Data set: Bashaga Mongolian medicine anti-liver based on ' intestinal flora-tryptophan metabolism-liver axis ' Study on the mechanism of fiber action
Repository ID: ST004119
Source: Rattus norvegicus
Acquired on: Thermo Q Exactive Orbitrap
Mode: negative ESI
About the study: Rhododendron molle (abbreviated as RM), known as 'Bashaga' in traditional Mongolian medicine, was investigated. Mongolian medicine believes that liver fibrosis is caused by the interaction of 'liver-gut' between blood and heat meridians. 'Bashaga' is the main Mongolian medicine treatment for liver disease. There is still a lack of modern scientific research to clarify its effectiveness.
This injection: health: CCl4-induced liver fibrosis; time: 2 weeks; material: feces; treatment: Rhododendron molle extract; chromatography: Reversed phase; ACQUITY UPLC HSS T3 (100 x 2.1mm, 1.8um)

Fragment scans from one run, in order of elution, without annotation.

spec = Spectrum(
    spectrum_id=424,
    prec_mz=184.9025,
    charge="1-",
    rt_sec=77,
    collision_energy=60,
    mz=[155.3581, 116.9269, 99.9245, 94.8571, 92.3426, 80.4678, 79.6844],
    intensity=[14, 59, 100, 13, 21, 14, 12]
)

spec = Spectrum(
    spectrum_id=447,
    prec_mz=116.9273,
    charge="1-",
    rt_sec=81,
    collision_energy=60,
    mz=[116.9271, 100.9245, 99.9244],
    intensity=[15, 9, 100]
)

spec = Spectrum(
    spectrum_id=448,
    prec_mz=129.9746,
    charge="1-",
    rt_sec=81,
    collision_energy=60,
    mz=[74.9922, 61.9869],
    intensity=[7, 100]
)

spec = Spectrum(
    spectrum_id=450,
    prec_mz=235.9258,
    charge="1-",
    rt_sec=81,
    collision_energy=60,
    mz=[220.2732, 143.9212, 83.0567, 80.9781],
    intensity=[98, 89, 74, 100]
)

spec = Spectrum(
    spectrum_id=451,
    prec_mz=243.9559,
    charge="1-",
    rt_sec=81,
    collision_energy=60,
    mz=[124.9035, 118.9651, 102.9873, 61.9869, 53.9282],
    intensity=[4, 8, 20, 100, 4]
)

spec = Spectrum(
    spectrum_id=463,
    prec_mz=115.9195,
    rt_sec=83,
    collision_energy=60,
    mz=[99.9244],
    intensity=[100]
)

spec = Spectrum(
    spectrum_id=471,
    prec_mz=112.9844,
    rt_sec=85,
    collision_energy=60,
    mz=[87.0249, 72.8437, 60.9409, 51.9177],
    intensity=[100, 83, 90, 80]
)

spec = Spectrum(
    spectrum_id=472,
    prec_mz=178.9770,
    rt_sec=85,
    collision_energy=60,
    mz=[94.9913, 90.9966, 87.9240, 61.9868, 51.0515],
    intensity=[29, 100, 15, 23, 12]
)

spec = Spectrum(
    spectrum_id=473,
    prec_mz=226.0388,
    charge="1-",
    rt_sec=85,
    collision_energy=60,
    mz=[154.9586, 102.9874, 80.9637, 79.9558, 61.9870],
    intensity=[3, 3, 100, 19, 4]
)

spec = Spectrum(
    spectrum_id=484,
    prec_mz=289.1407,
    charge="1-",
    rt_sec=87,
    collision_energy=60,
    mz=[118.2035, 72.7413, 65.3163, 57.1458, 51.5608, 50.2990],
    intensity=[100, 99, 90, 86, 89, 84]
)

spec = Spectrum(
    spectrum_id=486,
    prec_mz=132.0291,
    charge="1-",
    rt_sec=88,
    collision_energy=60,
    mz=[92.3408, 88.0392, 77.7246, 71.0126, 67.0055],
    intensity=[27, 100, 22, 40, 22]
)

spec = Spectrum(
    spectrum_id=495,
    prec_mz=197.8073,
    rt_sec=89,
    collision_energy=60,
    mz=[162.8381, 160.8411, 61.9869],
    intensity=[100, 37, 6]
)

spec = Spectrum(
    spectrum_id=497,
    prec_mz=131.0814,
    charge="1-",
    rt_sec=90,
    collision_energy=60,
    mz=[94.3534, 91.7981, 86.1938, 65.2472, 58.1496, 57.2678, 57.0534],
    intensity=[81, 95, 86, 100, 74, 70, 86]
)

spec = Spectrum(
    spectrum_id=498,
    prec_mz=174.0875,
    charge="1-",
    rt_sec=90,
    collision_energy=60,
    mz=[131.0812, 118.9648, 99.9238, 90.9698],
    intensity=[100, 26, 16, 22]
)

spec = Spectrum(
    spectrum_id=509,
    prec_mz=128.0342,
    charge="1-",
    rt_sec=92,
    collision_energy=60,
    mz=[57.9897, 54.8646, 52.4672],
    intensity=[100, 94, 100]
)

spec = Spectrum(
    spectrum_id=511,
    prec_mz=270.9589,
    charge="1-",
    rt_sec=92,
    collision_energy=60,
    mz=[203.5858, 125.6157, 92.3416, 87.5979, 80.9637, 79.9561, 62.7993, 61.4796, 60.1975, 59.4859],
    intensity=[12, 10, 19, 10, 22, 100, 8, 8, 8, 8]
)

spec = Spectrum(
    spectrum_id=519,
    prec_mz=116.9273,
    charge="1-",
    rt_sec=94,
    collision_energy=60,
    mz=[116.9272, 100.9245, 99.9244],
    intensity=[15, 9, 100]
)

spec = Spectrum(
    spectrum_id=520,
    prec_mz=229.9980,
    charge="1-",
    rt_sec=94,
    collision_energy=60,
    mz=[190.2923, 184.6799, 158.7360, 126.5608, 123.3998, 116.4399, 99.9243, 79.9558, 61.9869, 57.7819, 53.5273],
    intensity=[72, 70, 66, 68, 59, 66, 100, 92, 72, 64, 60]
)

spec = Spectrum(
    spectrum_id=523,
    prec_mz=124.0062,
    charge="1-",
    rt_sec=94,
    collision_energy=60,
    mz=[107.4043, 79.9559, 56.8839, 54.2358, 50.5537],
    intensity=[3, 100, 3, 3, 2]
)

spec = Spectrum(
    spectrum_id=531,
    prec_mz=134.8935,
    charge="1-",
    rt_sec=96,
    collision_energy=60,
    mz=[134.8935, 99.9245, 91.9684, 82.9306],
    intensity=[66, 100, 41, 35]
)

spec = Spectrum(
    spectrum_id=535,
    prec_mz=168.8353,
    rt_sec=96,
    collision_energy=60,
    mz=[122.8929, 80.9639, 79.9558, 61.9869],
    intensity=[83, 3, 11, 100]
)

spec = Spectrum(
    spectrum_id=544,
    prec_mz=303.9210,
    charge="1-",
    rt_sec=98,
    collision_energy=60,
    mz=[203.3152, 106.7259, 92.3461, 92.3407, 87.8050, 80.2682, 77.3031, 67.5178, 61.8581, 55.9317, 52.8364],
    intensity=[21, 22, 28, 100, 19, 21, 24, 23, 19, 18, 18]
)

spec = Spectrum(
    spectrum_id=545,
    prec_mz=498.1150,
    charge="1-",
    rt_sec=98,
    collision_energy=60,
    mz=[474.2824, 396.1942, 158.8400, 146.0460, 134.0462, 107.0347, 80.9636, 65.0130],
    intensity=[17, 15, 15, 22, 55, 19, 100, 39]
)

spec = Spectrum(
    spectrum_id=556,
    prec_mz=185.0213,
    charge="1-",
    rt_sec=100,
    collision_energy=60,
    mz=[110.9838, 78.9576, 61.9868],
    intensity=[4, 100, 3]
)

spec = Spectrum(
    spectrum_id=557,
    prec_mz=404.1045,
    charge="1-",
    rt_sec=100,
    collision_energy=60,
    mz=[389.3613, 338.0480, 75.9465, 61.9869],
    intensity=[6, 5, 4, 100]
)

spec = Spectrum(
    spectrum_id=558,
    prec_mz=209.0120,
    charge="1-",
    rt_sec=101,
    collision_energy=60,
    mz=[134.8210, 82.0591, 80.9638, 79.9558, 61.9869],
    intensity=[5, 5, 57, 29, 100]
)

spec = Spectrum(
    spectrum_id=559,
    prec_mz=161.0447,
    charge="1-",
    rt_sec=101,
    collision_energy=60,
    mz=[103.9194, 80.4234, 71.3104, 66.2819, 61.9869, 58.7351],
    intensity=[5, 5, 5, 5, 100, 5]
)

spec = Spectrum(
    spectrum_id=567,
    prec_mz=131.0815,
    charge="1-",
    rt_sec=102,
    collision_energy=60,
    mz=[99.6114, 74.4736, 54.0638, 52.5556],
    intensity=[97, 100, 83, 85]
)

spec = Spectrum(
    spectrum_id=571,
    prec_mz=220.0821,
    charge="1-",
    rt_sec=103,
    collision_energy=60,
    mz=[145.8396, 127.9030, 126.8778, 80.9637, 79.9560, 66.9747, 64.0631, 59.0123, 51.0731],
    intensity=[23, 22, 22, 100, 60, 24, 21, 96, 20]
)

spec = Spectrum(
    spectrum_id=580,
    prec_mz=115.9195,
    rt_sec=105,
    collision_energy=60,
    mz=[99.9244, 97.9299],
    intensity=[100, 2]
)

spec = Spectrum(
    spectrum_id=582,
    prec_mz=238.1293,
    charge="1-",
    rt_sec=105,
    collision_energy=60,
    mz=[146.4323, 131.2129, 92.3421, 80.9634, 79.9559, 66.7715, 59.9129, 51.6080],
    intensity=[17, 14, 70, 27, 100, 13, 12, 12]
)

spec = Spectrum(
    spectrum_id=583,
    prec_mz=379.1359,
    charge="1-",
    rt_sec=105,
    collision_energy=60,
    mz=[99.9243, 92.3440, 82.3792, 75.4027, 68.9960, 61.9805, 54.2949],
    intensity=[100, 100, 69, 55, 63, 51, 51]
)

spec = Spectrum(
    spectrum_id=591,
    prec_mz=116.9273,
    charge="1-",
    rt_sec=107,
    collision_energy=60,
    mz=[116.9271, 100.9244, 99.9243],
    intensity=[15, 10, 100]
)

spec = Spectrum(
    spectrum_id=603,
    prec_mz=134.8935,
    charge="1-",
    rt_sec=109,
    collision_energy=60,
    mz=[104.1621, 90.9119, 69.3474, 68.2200, 52.9561, 50.7911],
    intensity=[100, 90, 89, 95, 77, 72]
)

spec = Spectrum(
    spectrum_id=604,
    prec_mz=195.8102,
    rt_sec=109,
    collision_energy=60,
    mz=[103.9189, 61.9869],
    intensity=[100, 32]
)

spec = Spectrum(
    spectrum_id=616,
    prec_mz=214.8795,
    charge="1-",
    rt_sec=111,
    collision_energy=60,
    mz=[144.0078, 122.8929, 103.9188, 61.9869],
    intensity=[5, 100, 4, 91]
)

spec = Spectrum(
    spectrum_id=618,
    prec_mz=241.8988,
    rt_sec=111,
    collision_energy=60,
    mz=[103.9189, 61.9869],
    intensity=[100, 20]
)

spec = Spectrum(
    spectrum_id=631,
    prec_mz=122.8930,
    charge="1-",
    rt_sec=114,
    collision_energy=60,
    mz=[110.0951, 88.6284, 87.9236, 83.5014, 79.5359, 79.3887, 77.3168, 71.0388],
    intensity=[60, 60, 100, 65, 60, 66, 57, 66]
)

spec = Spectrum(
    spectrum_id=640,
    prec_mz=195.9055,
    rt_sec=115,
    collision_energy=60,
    mz=[103.9188, 61.9869],
    intensity=[100, 27]
)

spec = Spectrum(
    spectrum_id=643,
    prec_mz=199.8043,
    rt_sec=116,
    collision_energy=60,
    mz=[114.9501, 99.9247, 61.9869, 52.0310],
    intensity=[19, 6, 100, 3]
)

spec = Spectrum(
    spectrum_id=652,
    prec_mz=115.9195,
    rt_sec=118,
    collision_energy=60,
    mz=[99.9244, 97.9298],
    intensity=[100, 2]
)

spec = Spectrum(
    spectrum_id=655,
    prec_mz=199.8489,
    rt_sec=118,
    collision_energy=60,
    mz=[182.2543, 150.6030, 114.9504, 112.0157, 93.3150, 92.3437, 90.5206, 79.3849, 78.2359, 76.6402, 72.4362, 70.2059, 61.9869],
    intensity=[5, 5, 13, 6, 7, 6, 6, 5, 5, 5, 5, 5, 100]
)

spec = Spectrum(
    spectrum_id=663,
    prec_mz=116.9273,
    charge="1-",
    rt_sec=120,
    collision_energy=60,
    mz=[116.9272, 100.9245, 99.9244],
    intensity=[15, 10, 100]
)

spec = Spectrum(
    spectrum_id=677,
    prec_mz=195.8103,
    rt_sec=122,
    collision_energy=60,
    mz=[103.9189, 61.9869],
    intensity=[100, 27]
)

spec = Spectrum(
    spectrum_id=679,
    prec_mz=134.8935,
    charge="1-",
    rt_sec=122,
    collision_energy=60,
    mz=[105.3526, 59.4242, 54.7992],
    intensity=[100, 80, 81]
)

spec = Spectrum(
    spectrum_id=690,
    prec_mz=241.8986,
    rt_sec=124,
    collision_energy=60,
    mz=[103.9188, 61.9869],
    intensity=[100, 21]
)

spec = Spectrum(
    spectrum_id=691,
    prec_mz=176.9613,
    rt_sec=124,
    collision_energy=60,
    mz=[132.9708, 102.9315, 94.9916, 88.9810, 62.9837, 61.9868],
    intensity=[9, 8, 100, 23, 4, 7]
)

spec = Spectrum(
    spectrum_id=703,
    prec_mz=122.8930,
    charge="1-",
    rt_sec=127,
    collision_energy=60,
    mz=[87.9239, 60.7992, 50.7068],
    intensity=[100, 25, 20]
)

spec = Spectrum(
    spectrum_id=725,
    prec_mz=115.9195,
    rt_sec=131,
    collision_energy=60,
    mz=[99.9244, 97.9299],
    intensity=[100, 3]
)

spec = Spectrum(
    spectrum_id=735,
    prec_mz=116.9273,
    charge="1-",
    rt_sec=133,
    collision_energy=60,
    mz=[116.9272, 100.9244, 99.9244],
    intensity=[16, 9, 100]
)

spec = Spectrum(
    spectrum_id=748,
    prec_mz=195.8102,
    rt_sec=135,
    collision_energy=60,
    mz=[103.9188, 61.9869],
    intensity=[100, 28]
)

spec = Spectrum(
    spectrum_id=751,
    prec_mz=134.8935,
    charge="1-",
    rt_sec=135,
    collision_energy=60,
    mz=[94.0723, 86.4404, 85.5119, 72.4556, 70.3783],
    intensity=[95, 100, 88, 89, 82]
)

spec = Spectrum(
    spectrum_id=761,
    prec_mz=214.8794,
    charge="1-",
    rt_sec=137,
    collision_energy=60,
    mz=[144.0078, 122.8928, 103.9187, 61.9869],
    intensity=[4, 100, 6, 88]
)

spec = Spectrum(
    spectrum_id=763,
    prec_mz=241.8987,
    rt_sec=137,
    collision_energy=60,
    mz=[103.9188, 61.9869],
    intensity=[100, 21]
)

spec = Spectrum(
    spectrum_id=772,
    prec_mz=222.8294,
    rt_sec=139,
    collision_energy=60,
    mz=[179.0291, 159.8760, 149.8351, 141.8667, 120.9561, 119.8360, 85.9287, 61.9869],
    intensity=[4, 7, 6, 8, 4, 5, 5, 100]
)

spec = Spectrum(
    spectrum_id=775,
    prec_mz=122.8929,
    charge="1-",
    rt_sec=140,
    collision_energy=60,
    mz=[88.8955, 87.9238, 80.7806, 75.6972, 75.4271, 72.4995, 55.8320],
    intensity=[53, 100, 56, 46, 45, 48, 41]
)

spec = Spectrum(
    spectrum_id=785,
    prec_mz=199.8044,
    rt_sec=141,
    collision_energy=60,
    mz=[180.8692, 176.1606, 116.8956, 114.9501, 99.9244, 61.9869],
    intensity=[4, 4, 4, 9, 8, 100]
)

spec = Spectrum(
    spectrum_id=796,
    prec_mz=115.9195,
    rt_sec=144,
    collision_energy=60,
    mz=[99.9243],
    intensity=[100]
)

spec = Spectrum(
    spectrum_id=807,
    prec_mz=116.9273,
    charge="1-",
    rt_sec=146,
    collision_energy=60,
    mz=[116.9272, 100.9244, 99.9244],
    intensity=[16, 11, 100]
)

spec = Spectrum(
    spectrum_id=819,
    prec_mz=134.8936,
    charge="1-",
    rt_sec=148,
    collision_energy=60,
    mz=[107.0348, 99.9242, 96.9132, 92.0239, 68.9739, 65.0130],
    intensity=[100, 16, 17, 70, 14, 30]
)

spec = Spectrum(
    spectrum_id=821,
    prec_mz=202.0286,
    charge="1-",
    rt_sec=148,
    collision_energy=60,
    mz=[129.0313, 94.9919, 80.9637, 79.9559, 61.9868],
    intensity=[6, 7, 31, 100, 30]
)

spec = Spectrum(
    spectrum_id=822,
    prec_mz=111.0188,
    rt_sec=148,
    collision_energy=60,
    mz=[111.0186, 101.4674, 92.3417, 64.5408, 52.9832],
    intensity=[100, 15, 26, 14, 14]
)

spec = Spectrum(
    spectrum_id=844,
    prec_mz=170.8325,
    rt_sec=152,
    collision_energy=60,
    mz=[163.2037, 124.8898, 114.0644, 99.9242, 61.9869],
    intensity=[6, 78, 5, 32, 100]
)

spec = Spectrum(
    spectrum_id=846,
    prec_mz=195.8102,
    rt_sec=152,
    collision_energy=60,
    mz=[103.9188, 61.9869],
    intensity=[100, 25]
)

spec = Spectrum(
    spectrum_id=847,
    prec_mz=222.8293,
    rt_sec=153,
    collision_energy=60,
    mz=[200.5290, 187.4859, 148.6500, 124.7898, 123.4063, 123.2183, 103.8249, 102.9311, 92.3427, 74.8188, 73.3597, 71.5291, 69.2120, 61.9869],
    intensity=[5, 6, 6, 5, 6, 6, 5, 34, 6, 5, 6, 5, 6, 100]
)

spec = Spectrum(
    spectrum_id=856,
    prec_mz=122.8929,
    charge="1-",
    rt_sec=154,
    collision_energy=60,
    mz=[116.7941, 114.1584, 87.9237, 86.4038, 74.1669, 59.7049],
    intensity=[45, 41, 100, 44, 42, 38]
)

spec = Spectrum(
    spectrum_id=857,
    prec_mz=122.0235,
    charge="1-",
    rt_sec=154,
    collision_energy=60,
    mz=[92.3434, 84.5171, 79.4225, 75.5407, 66.2300],
    intensity=[100, 79, 83, 75, 86]
)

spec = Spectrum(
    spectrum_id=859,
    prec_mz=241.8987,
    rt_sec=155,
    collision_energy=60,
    mz=[103.9188, 61.9869],
    intensity=[100, 19]
)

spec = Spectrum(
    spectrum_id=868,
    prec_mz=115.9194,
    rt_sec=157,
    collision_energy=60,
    mz=[99.9244, 97.9300],
    intensity=[100, 2]
)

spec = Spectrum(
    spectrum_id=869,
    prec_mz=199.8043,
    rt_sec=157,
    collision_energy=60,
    mz=[171.5912, 138.7169, 114.9503, 99.9247, 99.7901, 92.3434, 80.2422, 78.2531, 70.1608, 68.4327, 61.9869],
    intensity=[4, 4, 5, 4, 4, 5, 5, 4, 4, 4, 100]
)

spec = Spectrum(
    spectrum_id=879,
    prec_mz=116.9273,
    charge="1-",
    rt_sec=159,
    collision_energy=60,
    mz=[116.9272, 100.9246, 99.9244],
    intensity=[15, 11, 100]
)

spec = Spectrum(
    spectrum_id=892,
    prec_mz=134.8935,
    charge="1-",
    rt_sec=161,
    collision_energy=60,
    mz=[98.0485, 92.0239, 75.0014],
    intensity=[50, 100, 50]
)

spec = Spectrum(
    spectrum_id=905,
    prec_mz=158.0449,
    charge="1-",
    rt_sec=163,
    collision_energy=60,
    mz=[134.1071, 128.0340, 96.0439, 95.9108, 82.0283],
    intensity=[6, 12, 100, 5, 74]
)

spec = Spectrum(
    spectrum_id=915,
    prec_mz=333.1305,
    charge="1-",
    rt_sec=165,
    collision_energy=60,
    mz=[183.0279, 119.9140, 84.0437, 82.0282, 80.9635, 79.9560, 61.9868, 58.0282],
    intensity=[17, 16, 20, 21, 34, 28, 34, 100]
)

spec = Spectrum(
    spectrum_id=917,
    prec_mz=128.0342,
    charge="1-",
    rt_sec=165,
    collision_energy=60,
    mz=[128.0339, 92.3445, 76.9036, 65.9266, 64.3930, 59.4077, 51.6282],
    intensity=[97, 100, 78, 78, 76, 63, 62]
)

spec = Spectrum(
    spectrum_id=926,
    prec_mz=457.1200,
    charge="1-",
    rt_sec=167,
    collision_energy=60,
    mz=[249.2024, 152.8359, 80.9637, 79.9557, 75.0073, 61.9868, 59.0121],
    intensity=[12, 11, 14, 13, 100, 76, 20]
)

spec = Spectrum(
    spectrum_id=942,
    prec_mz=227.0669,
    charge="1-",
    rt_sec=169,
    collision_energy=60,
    mz=[189.1535, 94.0288, 87.1053, 79.9557, 66.0335, 61.9868],
    intensity=[78, 69, 65, 90, 100, 92]
)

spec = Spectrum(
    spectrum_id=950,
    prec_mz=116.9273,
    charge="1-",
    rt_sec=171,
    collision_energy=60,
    mz=[116.9272, 100.9245, 99.9244],
    intensity=[15, 8, 100]
)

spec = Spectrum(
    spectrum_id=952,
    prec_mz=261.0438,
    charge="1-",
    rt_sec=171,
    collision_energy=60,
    mz=[94.8815, 80.9637, 79.9559, 79.9303],
    intensity=[3, 30, 100, 3]
)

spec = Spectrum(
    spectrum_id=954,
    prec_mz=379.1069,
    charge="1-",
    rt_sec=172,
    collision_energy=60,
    mz=[80.9636, 79.9559, 76.9688, 61.9869],
    intensity=[15, 100, 13, 17]
)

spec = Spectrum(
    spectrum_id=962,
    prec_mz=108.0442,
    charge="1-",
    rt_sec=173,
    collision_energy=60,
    mz=[57.5496, 53.1929, 52.1987],
    intensity=[89, 100, 97]
)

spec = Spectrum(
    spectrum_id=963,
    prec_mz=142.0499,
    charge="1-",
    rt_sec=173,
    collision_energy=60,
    mz=[102.7980, 92.3426, 89.3418, 84.9661, 83.8039, 81.2067, 57.4248, 52.5038],
    intensity=[68, 100, 68, 70, 72, 63, 58, 64]
)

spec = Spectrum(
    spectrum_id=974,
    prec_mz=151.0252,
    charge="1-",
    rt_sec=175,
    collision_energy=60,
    mz=[142.9960, 127.9796, 119.0363, 108.0190, 65.9971],
    intensity=[11, 10, 11, 100, 13]
)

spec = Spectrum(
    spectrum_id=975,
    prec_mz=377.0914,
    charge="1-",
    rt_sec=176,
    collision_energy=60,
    mz=[80.9638, 79.9558, 61.9866, 61.9307, 54.0249],
    intensity=[100, 20, 5, 3, 3]
)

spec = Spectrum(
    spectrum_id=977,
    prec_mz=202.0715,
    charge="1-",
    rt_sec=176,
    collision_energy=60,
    mz=[154.9265, 79.9559, 69.9423, 61.9868],
    intensity=[52, 100, 41, 77]
)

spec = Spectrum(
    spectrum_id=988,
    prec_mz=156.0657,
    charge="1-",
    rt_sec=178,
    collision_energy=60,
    mz=[129.0901, 99.1082, 87.0256, 61.9869],
    intensity=[24, 19, 21, 100]
)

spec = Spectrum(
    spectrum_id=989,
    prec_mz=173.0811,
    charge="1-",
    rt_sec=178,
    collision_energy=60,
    mz=[161.7443, 133.5718, 99.9242, 92.3410, 58.2092, 57.0330],
    intensity=[60, 56, 66, 100, 56, 77]
)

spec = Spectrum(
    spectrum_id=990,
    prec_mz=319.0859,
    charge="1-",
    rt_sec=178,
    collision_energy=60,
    mz=[164.8008, 151.0650, 122.0358, 80.9636, 79.9558, 61.9868],
    intensity=[4, 5, 4, 100, 45, 8]
)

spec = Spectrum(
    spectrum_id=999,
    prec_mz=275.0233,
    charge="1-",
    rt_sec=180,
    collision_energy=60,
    mz=[94.0268, 80.9636, 79.9557, 75.9747, 59.0124, 55.0304],
    intensity=[7, 100, 59, 6, 13, 5]
)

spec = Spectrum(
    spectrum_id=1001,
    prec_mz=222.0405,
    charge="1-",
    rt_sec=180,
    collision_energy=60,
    mz=[160.0391, 132.0441, 131.0362, 108.0440, 107.0363, 104.0487, 91.0175, 80.9636, 79.9558, 76.0026, 61.9869],
    intensity=[69, 44, 32, 35, 26, 14, 100, 12, 43, 7, 35]
)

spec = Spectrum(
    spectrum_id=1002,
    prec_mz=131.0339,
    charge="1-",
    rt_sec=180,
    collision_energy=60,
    mz=[94.5364, 87.0437, 77.1904, 72.4379, 69.0331, 54.5461],
    intensity=[16, 100, 14, 14, 18, 12]
)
